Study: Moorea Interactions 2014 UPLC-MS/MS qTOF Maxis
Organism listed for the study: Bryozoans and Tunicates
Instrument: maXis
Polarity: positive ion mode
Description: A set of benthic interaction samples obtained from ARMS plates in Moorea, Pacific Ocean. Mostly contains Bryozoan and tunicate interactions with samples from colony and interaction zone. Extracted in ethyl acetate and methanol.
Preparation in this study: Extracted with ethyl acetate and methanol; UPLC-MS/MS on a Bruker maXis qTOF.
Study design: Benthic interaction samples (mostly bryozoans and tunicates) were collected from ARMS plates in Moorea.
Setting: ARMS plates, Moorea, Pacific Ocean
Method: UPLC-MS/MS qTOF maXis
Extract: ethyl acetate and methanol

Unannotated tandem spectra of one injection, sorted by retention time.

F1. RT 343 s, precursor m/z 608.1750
peak_mz Int.
606.2786 0.299
603.2759 0.503
587.3138 0.251
587.2791 0.449
586.2699 0.359
585.2792 0.778
584.9548 0.258
569.2687 0.377
568.3008 0.329
567.2686 1.000
549.2640 0.491
531.2740 0.275
514.7888 0.240
468.8017 0.317
450.8251 0.287
447.1593 0.251
438.1992 0.270
437.1884 0.497
435.8238 0.281
400.7895 0.281
379.1929 0.281
367.3792 0.240
343.8330 0.317
311.2484 0.258
272.0892 0.258
164.0212 0.317
134.0722 0.263
123.1198 0.323

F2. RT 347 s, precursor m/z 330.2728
peak_mz Int.
328.3258 0.385
320.8490 0.407
312.3748 0.385
312.3281 0.649
310.9215 0.538
303.2449 0.451
285.3005 0.473
284.2951 0.528
269.3178 0.506
269.2634 0.385
268.2528 1.000
256.8812 0.484
254.9122 0.462
251.9018 0.429
246.9742 0.626
246.8930 0.462
234.9154 0.374
201.0741 0.385
194.9129 0.549
176.0244 0.407
118.9197 0.451
110.9771 0.528
110.0719 0.473
109.1039 0.495
106.0877 0.451
102.0998 0.594
102.0858 0.385
95.0933 0.374

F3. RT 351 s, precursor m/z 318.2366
peak_mz Int.
316.3211 0.385
300.2904 0.179
298.3177 0.182
271.2838 0.361
271.0303 0.135
270.2791 1.000
270.1798 0.198
256.2599 0.147
242.9157 0.175
236.0596 0.151
216.1326 0.155
216.0858 0.198
211.0555 0.175
210.9717 0.139
208.0990 0.147
205.1378 0.139
184.8896 0.250
184.0685 0.143
174.1298 0.171
171.0394 0.194
159.0472 0.190
157.9707 0.163
136.9283 0.222
134.1502 0.234
118.0867 0.452
106.1128 0.187
106.0848 0.302
102.0937 0.190

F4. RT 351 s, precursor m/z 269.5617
peak_mz Int.
247.9813 0.351
247.0865 0.362
242.9064 0.298
240.2700 0.479
238.0435 0.383
237.1025 0.627
232.0741 0.372
230.1032 0.340
228.8982 0.330
221.0098 0.362
219.0836 0.404
210.9629 0.340
208.0273 0.468
205.1292 0.362
192.9535 0.351
177.0891 0.447
176.0717 0.596
175.0047 0.585
173.9619 0.596
161.9848 0.426
156.9825 0.713
136.9286 1.000
135.0753 0.436
127.9812 0.383
120.8815 0.362
118.9175 0.404
107.0881 0.596

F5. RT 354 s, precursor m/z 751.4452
peak_mz Int.
751.4382 0.060
749.2539 0.075
733.5842 0.055
715.0405 0.077
713.4196 0.059
711.3550 0.060
707.1976 0.051
658.2753 0.053
618.2551 0.053
615.2278 0.057
610.7034 0.062
606.1711 0.051
591.2386 0.060
453.1547 0.059
438.1977 0.073
437.1937 0.114
419.2016 0.093
385.2715 0.123
358.2924 0.114
351.0013 0.055
337.1150 0.068
334.1530 0.070
279.2737 0.077
239.1283 0.082
185.0739 0.064
184.0736 1.000
96.8741 0.073
49.9588 0.090

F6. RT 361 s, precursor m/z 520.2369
peak_mz Int.
517.2956 0.096
490.2726 0.117
481.2311 0.098
459.2543 0.109
440.3728 0.104
439.2606 0.117
436.2222 0.109
435.2135 0.094
434.9605 0.096
416.0193 0.098
390.8552 0.107
387.8379 0.113
375.1223 0.094
348.1827 0.096
345.0285 0.100
338.3103 0.094
338.2582 0.102
337.1254 0.109
331.0519 0.094
316.8721 0.107
273.0247 0.094
260.7393 0.092
249.1102 0.107
218.9337 0.096
185.0702 0.109
184.0735 1.000
122.9631 0.113
115.9972 0.092

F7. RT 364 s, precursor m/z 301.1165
peak_mz Int.
299.3451 0.672
297.1043 1.000
279.1017 0.567
272.8802 0.507
261.0831 0.612
258.2856 0.911
231.9078 0.672
212.9232 0.911
210.9142 0.851
204.9387 0.657
201.0459 0.672
194.9161 0.642
192.9579 0.627
185.9133 0.821
175.1022 0.522
174.9891 0.522
171.0682 0.896
162.9443 0.657
143.0881 0.552
137.0658 0.642
131.0022 0.672
125.0008 0.702
109.1019 0.597
107.0800 0.731
104.1049 0.597
100.0663 0.746
95.0875 0.582
83.9382 0.567

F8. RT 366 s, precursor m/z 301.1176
peak_mz Int.
297.1072 0.452
279.0920 1.000
263.1240 0.516
261.1568 0.325
261.0759 0.960
257.0692 0.381
257.0023 0.333
247.0616 0.333
246.0437 0.381
241.0938 0.333
229.0668 0.357
213.0624 0.381
199.9364 0.405
195.9692 0.389
190.9630 0.341
182.9910 0.341
181.1048 0.389
173.1289 0.333
171.1123 0.413
160.9287 0.325
156.0844 0.317
145.1026 0.357
135.0778 0.325
135.0547 0.381
121.0959 0.397
106.0842 0.349
104.1109 0.365
86.8692 0.357

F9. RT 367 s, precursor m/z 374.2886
peak_mz Int.
356.3482 0.249
335.2147 0.195
320.8987 0.131
314.3294 0.131
313.3354 0.424
312.9021 0.165
312.3247 1.000
298.2101 0.219
277.0909 0.148
269.1187 0.168
268.2907 0.151
263.8276 0.178
261.0925 0.141
257.9563 0.178
239.8233 0.131
230.0611 0.141
229.2234 0.158
220.9478 0.155
217.1190 0.148
184.0713 0.145
154.9685 0.185
152.8912 0.185
149.0576 0.138
131.0886 0.165
120.0827 0.195
114.0927 0.131
103.0988 0.165
102.0926 0.168

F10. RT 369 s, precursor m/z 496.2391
peak_mz Int.
475.2035 0.085
396.8414 0.118
394.2470 0.091
379.8392 0.075
369.1683 0.102
360.8483 0.094
345.3163 0.104
340.1660 0.075
323.1526 0.081
322.1679 0.087
313.2547 0.081
299.1585 0.096
280.9938 0.089
275.2534 0.116
274.1394 0.089
271.2693 0.081
266.1128 0.096
240.1066 0.083
238.1386 0.081
207.9671 0.089
200.1979 0.079
184.0726 1.000
175.0784 0.081
153.1297 0.077
124.9978 0.187
119.0888 0.079
104.1087 0.177
64.0028 0.083

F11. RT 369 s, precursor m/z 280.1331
peak_mz Int.
275.0819 0.438
267.9780 0.475
263.0626 0.525
259.9594 0.687
258.0776 0.463
251.0186 0.650
234.9579 0.600
226.9349 0.525
226.1447 0.650
224.1264 1.000
224.1009 0.450
221.9153 0.675
218.9384 0.450
216.9548 0.850
210.9702 0.575
192.0361 0.687
184.1333 0.638
168.0308 0.463
167.0398 0.663
165.9032 0.513
151.0599 0.537
149.0271 0.775
139.1454 0.513
136.9280 0.638
136.0385 0.663
126.0873 0.450
124.9933 0.675
112.9929 0.700

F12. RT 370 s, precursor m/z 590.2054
peak_mz Int.
588.3691 0.206
549.2900 0.220
533.2579 0.206
532.2568 0.285
531.2410 0.453
526.1843 0.243
514.9010 0.187
499.2513 0.187
499.1994 0.192
409.2674 0.336
385.3588 0.201
385.2722 0.290
385.1480 0.187
367.3445 0.229
335.1237 0.201
321.2408 0.182
302.2034 0.224
299.1965 0.243
293.1744 0.215
290.2050 0.196
289.1356 0.192
277.1439 0.215
270.1571 0.192
245.0809 0.224
236.1727 0.187
225.1680 0.201
147.1145 0.196
146.9813 1.000

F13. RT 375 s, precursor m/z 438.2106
peak_mz Int.
386.3085 0.088
383.0829 0.090
379.2433 0.080
362.8777 0.088
341.3119 0.085
332.8347 0.076
327.2281 0.083
289.1427 0.080
285.2928 0.088
284.2969 0.136
283.0114 0.076
280.8911 0.100
273.0874 0.086
267.2859 0.136
266.2834 1.000
257.0026 0.078
242.1296 0.086
237.1122 0.076
210.9981 0.083
207.1539 0.085
182.1932 0.088
179.1355 0.086
179.1089 0.124
164.9879 0.076
155.0075 0.168
150.0330 0.103
115.0848 0.076
103.0828 0.095

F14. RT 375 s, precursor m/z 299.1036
peak_mz Int.
286.1176 0.281
271.0833 0.365
266.9379 0.573
258.2762 0.979
240.0978 0.406
239.1190 0.354
232.9266 0.365
230.9334 0.271
219.0428 0.552
214.9186 0.375
212.9263 0.260
210.9693 0.396
209.0874 0.156
202.1020 0.510
194.9103 0.344
182.9456 0.417
180.9593 0.385
176.9439 0.417
169.1000 0.510
164.1129 0.604
160.9214 0.458
158.9272 0.500
140.9176 1.000
136.1153 0.406
128.9874 0.510
124.9978 0.312
109.0978 0.406
80.9502 0.354

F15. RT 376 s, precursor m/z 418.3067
peak_mz Int.
416.3524 0.598
372.8537 0.537
370.8827 0.634
357.3579 0.903
356.3542 0.805
344.8700 0.634
337.2937 0.512
312.3247 1.000
302.1312 0.695
275.0890 0.634
268.2618 0.524
261.1443 0.586
256.2680 0.549
253.1344 0.573
245.1466 0.561
240.1009 0.549
208.0765 0.524
205.0641 0.488
193.0768 0.610
190.1864 0.573
184.0742 0.598
180.1056 0.549
165.0952 0.610
162.9432 0.573
136.9281 0.573
121.0436 0.561
119.0847 0.500
115.0720 0.488

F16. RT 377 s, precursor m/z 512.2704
peak_mz Int.
486.7925 0.236
482.7820 0.231
459.2586 0.236
445.2780 0.206
426.2670 0.221
424.9296 0.246
393.7233 0.206
372.1667 0.211
349.8886 0.367
341.1764 0.261
329.8922 0.221
303.1105 0.216
301.1852 0.206
291.1517 0.302
259.1081 0.196
255.1319 0.266
228.1444 0.226
198.0883 0.241
184.1122 0.251
184.0736 1.000
182.0378 0.271
181.0277 0.246
141.0476 0.216
125.1005 0.236
105.9362 0.216
104.1068 0.794
100.0469 0.251
77.0900 0.322

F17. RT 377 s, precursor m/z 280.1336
peak_mz Int.
268.8716 0.082
252.9260 0.089
251.1392 0.080
240.0920 0.097
240.0334 0.084
234.9007 0.084
226.0168 0.086
225.1279 0.217
224.1266 1.000
224.0897 0.205
219.7677 0.086
216.8940 0.101
210.9811 0.095
208.9324 0.084
198.0519 0.086
196.9564 0.114
185.0741 0.080
178.1205 0.099
176.1277 0.082
168.0597 0.095
166.0677 0.078
149.0205 0.089
137.0973 0.200
136.9307 0.099
134.9372 0.078
124.9978 0.114
119.0870 0.086
95.0838 0.116

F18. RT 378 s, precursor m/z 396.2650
peak_mz Int.
394.2401 0.532
393.3562 0.415
359.8828 0.415
357.1492 0.436
352.3402 0.447
337.1697 0.447
336.3249 0.468
330.1918 0.532
315.1933 0.564
296.2962 1.000
283.0483 0.511
280.9345 0.436
272.8904 0.521
264.9922 0.415
255.1444 0.458
255.0936 0.521
250.1410 0.500
237.1276 0.426
234.9585 0.479
184.0740 0.564
183.9988 0.458
179.0611 0.458
165.1283 0.543
165.0442 0.628
149.1405 0.596
121.0611 0.426
119.0848 0.532
110.9773 0.745

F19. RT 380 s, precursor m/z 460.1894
peak_mz Int.
419.2556 0.589
418.2476 0.482
417.2361 0.390
400.3759 0.894
399.2253 0.369
395.1930 0.333
373.1804 0.277
366.8194 0.277
357.3501 0.277
356.3521 1.000
353.1469 0.333
343.2583 0.284
294.3191 0.347
290.1480 0.319
286.3062 0.277
286.2101 0.305
274.1039 0.319
241.0294 0.347
236.1671 0.397
227.0463 0.291
194.9965 0.305
185.0740 0.298
178.0143 0.426
176.9947 0.319
161.1359 0.333
141.0995 0.284
137.8306 0.291
110.9543 0.312

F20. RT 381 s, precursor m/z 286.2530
peak_mz Int.
284.3446 0.984
274.0151 0.750
260.9100 1.000
251.9117 0.600
243.0155 0.617
237.0787 0.733
232.9663 0.617
231.7477 0.150
217.9378 0.567
210.9434 0.567
201.0801 0.333
198.9287 0.500
196.9787 0.667
192.0449 0.817
187.0323 0.634
180.9554 0.450
173.9309 0.750
172.9514 0.450
162.9433 0.667
154.9547 0.867
136.9275 0.900
128.9891 0.834
125.0001 0.617
112.9911 0.317
109.0979 0.484
105.0038 0.600
104.1050 0.217

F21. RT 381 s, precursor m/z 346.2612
peak_mz Int.
344.1431 0.086
331.1212 0.073
328.3283 0.319
300.9194 0.147
300.3161 0.220
299.3128 0.470
298.3104 1.000
293.9065 0.185
284.2903 0.190
277.0720 0.267
272.9792 0.108
259.8992 0.151
238.8794 0.211
236.0419 0.121
235.1354 0.207
223.9468 0.263
221.0400 0.138
219.9887 0.211
219.1695 0.138
216.9467 0.181
212.9264 0.151
209.8157 0.103
164.9165 0.177
133.8997 0.224
131.0980 0.142
122.0807 0.185
119.0826 0.125
118.0822 0.181

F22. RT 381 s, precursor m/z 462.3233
peak_mz Int.
460.3996 0.207
460.3655 0.385
443.3707 0.207
438.1979 0.301
425.2328 0.239
419.1878 0.216
417.2365 0.408
401.3863 0.197
401.1602 0.183
400.3713 0.193
386.2541 0.230
367.3262 0.225
358.3416 0.202
357.3595 0.225
356.3535 1.000
352.8817 0.188
352.3186 0.183
342.1135 0.286
334.0260 0.225
328.2939 0.183
312.3297 0.230
290.8904 0.258
290.1955 0.174
221.9930 0.211
176.9975 0.296
173.9361 0.277
154.9342 0.174
138.0923 0.207

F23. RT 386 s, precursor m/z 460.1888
peak_mz Int.
457.2694 0.374
419.2512 0.435
418.2378 0.644
417.4886 0.400
417.2390 1.000
399.2238 0.644
398.3167 0.383
380.8710 0.409
353.2658 0.365
349.9175 0.365
348.1417 0.617
339.8508 0.565
339.2971 0.609
338.2726 0.374
328.3185 0.383
287.1979 0.348
286.2054 0.861
286.1576 0.348
257.2893 0.435
234.9062 0.383
230.1350 0.426
221.7970 0.348
188.0422 0.374
186.0189 0.391
176.9934 0.696
156.0646 0.417
140.1678 0.426
125.0535 0.383

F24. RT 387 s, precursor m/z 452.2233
peak_mz Int.
450.3311 0.107
428.2187 0.111
419.1769 0.109
403.3493 0.116
379.2261 0.107
378.2950 0.137
353.9841 0.102
353.1653 0.107
347.1224 0.160
340.2032 0.109
324.2061 0.104
321.2304 0.102
299.3044 0.181
298.3546 0.132
298.3096 0.281
281.3080 0.411
281.1043 0.141
280.2994 1.000
271.2730 0.107
264.0185 0.121
249.1197 0.123
184.0751 0.169
170.0606 0.116
155.0083 0.172
131.9348 0.104
125.1314 0.109
124.9935 0.107
60.0351 0.104

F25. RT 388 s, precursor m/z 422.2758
peak_mz Int.
420.2039 0.634
419.3565 1.000
407.2369 0.463
403.7212 0.598
401.1681 0.524
396.2762 0.512
392.0361 0.585
384.3726 0.537
365.1708 0.585
360.8379 0.439
353.8798 0.512
342.3043 0.549
311.8941 0.549
303.9314 0.463
278.0622 0.524
272.8444 0.561
268.9986 0.439
268.2555 0.549
260.9164 0.610
228.2314 0.512
209.1192 0.622
208.1225 0.488
192.9554 0.561
177.1239 0.610
154.9416 0.561
145.1053 0.463
105.0323 0.476
89.0664 0.476

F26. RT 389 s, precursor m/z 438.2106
peak_mz Int.
436.2355 0.082
435.2932 0.082
423.3079 0.077
420.2885 0.104
408.0040 0.079
395.2676 0.083
364.2614 0.190
349.2751 0.074
348.1574 0.085
337.8238 0.079
318.9646 0.090
285.3026 0.102
284.3514 0.068
284.2986 0.314
270.1610 0.087
267.2877 0.266
266.2846 1.000
258.0400 0.093
249.1546 0.076
227.0794 0.071
197.9847 0.091
178.9149 0.071
157.0478 0.074
155.0121 0.168
104.1051 0.068
98.9817 0.065
98.0973 0.082
97.0994 0.071

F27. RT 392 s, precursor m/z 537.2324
peak_mz Int.
535.2655 0.537
534.3044 0.657
528.5468 0.537
466.2056 0.567
464.0998 0.552
448.2372 0.732
447.2254 0.642
429.2006 0.717
427.7958 0.612
382.9279 0.672
365.8112 0.567
361.8513 0.732
344.6637 0.552
336.1265 0.642
319.3094 0.732
315.1548 0.537
293.0857 0.911
269.3055 0.537
198.0926 0.747
196.0700 0.537
185.0254 0.642
184.0730 0.955
167.9437 0.552
155.0011 0.701
139.0849 1.000
136.9311 0.597
119.0545 0.657
104.1051 0.567

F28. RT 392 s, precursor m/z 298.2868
peak_mz Int.
292.7008 0.173
278.0754 0.107
261.9195 0.227
242.9008 0.340
236.2496 0.207
223.0786 0.267
221.0192 0.227
220.1686 0.260
214.9770 0.273
212.9264 0.380
203.9182 0.307
195.1298 0.333
190.1591 0.167
186.8202 0.280
186.2254 0.327
184.2039 0.167
184.0797 0.113
180.9554 0.293
180.9206 0.347
178.9228 0.267
158.1905 1.000
151.1067 0.207
142.0862 0.540
141.9985 0.293
131.0889 0.327
109.0999 0.313
104.1253 0.293

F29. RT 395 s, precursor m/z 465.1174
peak_mz Int.
437.1907 0.438
419.1689 0.615
410.0062 0.438
401.1663 0.510
393.2691 0.677
383.1490 0.469
381.1082 0.510
379.1232 0.542
378.2719 0.479
371.8752 0.979
367.2420 0.427
367.2039 0.479
367.1353 0.417
334.8584 0.583
331.8884 0.583
329.2167 0.490
319.2306 0.438
316.8546 0.438
315.1225 0.469
293.1771 0.615
274.1597 0.406
271.0799 0.438
269.9189 0.469
240.0331 0.406
214.9243 0.490
168.0786 0.854
150.0676 1.000
96.0791 0.552

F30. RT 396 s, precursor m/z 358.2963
peak_mz Int.
356.3462 1.000
340.3693 0.372
338.3437 0.250
336.3777 0.202
331.0776 0.213
326.3259 0.181
320.8779 0.197
314.3465 0.218
312.3190 0.207
302.2108 0.223
297.3425 0.287
270.8804 0.197
269.9223 0.335
269.1029 0.202
258.9126 0.271
254.8903 0.218
242.9286 0.218
240.2582 0.314
222.9212 0.207
218.8957 0.250
206.8878 0.186
202.1869 0.250
195.1020 0.181
190.9579 0.234
145.9040 0.239
106.0824 0.245
102.0930 0.282
88.0801 0.292
